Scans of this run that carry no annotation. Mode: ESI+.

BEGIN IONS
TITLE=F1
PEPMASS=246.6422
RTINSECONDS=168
232.1328 100
120.0769 73
86.0943 52
197.0970 50
115.0836 38
112.0837 34
140.0779 32
158.0878 30
70.0632 30
95.0572 22
175.1124 21
215.1061 19
173.0870 19
127.0839 19
152.0777 18
116.0677 17
169.1020 14
166.0813 14
END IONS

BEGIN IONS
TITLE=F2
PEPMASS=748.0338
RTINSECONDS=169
155.0769 100
127.0826 74
126.0508 35
226.1114 34
380.2153 34
129.0982 30
70.0635 30
252.1263 28
283.1306 26
195.1070 26
244.1211 22
283.1669 20
477.2625 14
167.1127 14
349.1750 14
98.0573 11
266.1055 11
341.1718 11
END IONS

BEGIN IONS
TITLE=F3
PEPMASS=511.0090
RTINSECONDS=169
155.0767 100
127.0828 88
70.0631 58
244.1214 53
226.1116 47
195.1063 39
129.0980 33
380.2159 31
213.1165 31
126.0513 25
98.0571 23
283.1658 21
169.0927 21
283.1313 21
141.0985 21
252.1265 19
115.0839 19
186.1176 18
END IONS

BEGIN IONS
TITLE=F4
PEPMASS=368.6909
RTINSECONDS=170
120.0792 100
258.1406 33
130.0841 29
129.1001 23
86.0955 20
191.1162 19
173.0908 19
121.0825 17
147.1108 13
84.0445 10
219.1085 9
102.0540 9
276.1510 8
233.1611 8
240.1294 7
84.0795 7
201.0823 6
157.0959 6
END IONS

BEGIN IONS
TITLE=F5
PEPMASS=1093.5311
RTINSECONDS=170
1093.5302 100
244.1248 34
755.8557 16
204.0839 15
138.0527 14
756.3521 14
727.3393 12
380.2227 11
663.3126 11
155.0800 10
804.8829 9
226.1143 9
214.1265 9
804.3829 8
283.1359 8
477.2692 8
607.7980 8
168.0621 8
END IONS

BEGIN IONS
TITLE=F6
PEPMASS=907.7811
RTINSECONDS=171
907.7800 100
244.1239 93
380.2217 49
157.0938 40
598.8108 27
623.3381 26
720.3873 25
185.0876 25
817.4358 22
457.7483 22
283.1713 22
226.1134 21
155.0783 21
283.1344 20
599.3118 20
477.2693 17
762.8646 16
126.0526 15
END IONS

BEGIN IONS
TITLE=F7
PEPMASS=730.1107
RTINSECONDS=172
244.1242 100
155.0781 67
127.0841 45
147.0736 26
380.2197 25
126.0525 23
70.0642 23
252.1287 21
195.1087 19
226.1138 19
331.1537 15
283.1701 15
157.0937 14
129.0999 14
283.1352 13
245.1268 11
349.1793 11
167.1148 11
END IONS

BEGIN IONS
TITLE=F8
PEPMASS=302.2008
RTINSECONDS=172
86.0952 100
157.1296 61
110.0695 26
120.0782 13
197.0988 10
231.1682 10
118.0838 8
136.0736 7
84.0788 7
185.1298 7
158.1334 5
120.0532 4
END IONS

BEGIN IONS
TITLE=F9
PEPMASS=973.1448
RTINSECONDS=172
155.0784 100
244.1243 64
127.0843 56
973.1451 50
252.1293 43
380.2209 25
921.7868 20
226.1146 20
349.1795 19
126.0528 18
922.1223 18
195.1086 17
283.1344 17
921.4523 17
70.0641 16
157.0938 14
477.2687 14
283.1708 13
END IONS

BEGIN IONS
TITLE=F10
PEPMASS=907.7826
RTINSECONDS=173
907.7808 100
244.1251 90
380.2212 64
157.0944 51
226.1145 42
155.0783 37
185.0888 36
283.1346 36
477.2708 28
283.1712 27
720.3881 25
598.8115 24
195.1089 24
623.3394 23
70.0647 22
127.0847 22
129.0994 21
126.0527 19
END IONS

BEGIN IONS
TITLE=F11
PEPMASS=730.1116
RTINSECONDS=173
244.1246 100
155.0785 79
127.0839 55
226.1144 40
380.2215 36
70.0644 33
157.0946 30
126.0530 29
195.1093 28
283.1347 27
147.0740 25
129.0997 25
252.1297 23
283.1708 23
167.1146 16
477.2666 16
185.0886 14
331.1554 14
END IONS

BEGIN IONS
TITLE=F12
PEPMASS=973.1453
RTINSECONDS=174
155.0789 100
127.0842 58
244.1248 50
226.1146 43
380.2208 40
252.1294 38
973.1436 36
283.1344 34
195.1090 24
157.0940 24
126.0526 22
129.0992 22
349.1798 21
70.0644 21
283.1712 19
477.2701 18
185.0890 17
477.2406 13
END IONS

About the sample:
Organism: Homo sapiens
MS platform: maXis
Preparation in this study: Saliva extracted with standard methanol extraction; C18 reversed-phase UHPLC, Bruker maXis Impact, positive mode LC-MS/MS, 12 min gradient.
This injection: extract: methanol; material: saliva; treatment: before tooth brushing; time: time point 8
Data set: SEED - Saliva Metabolomics
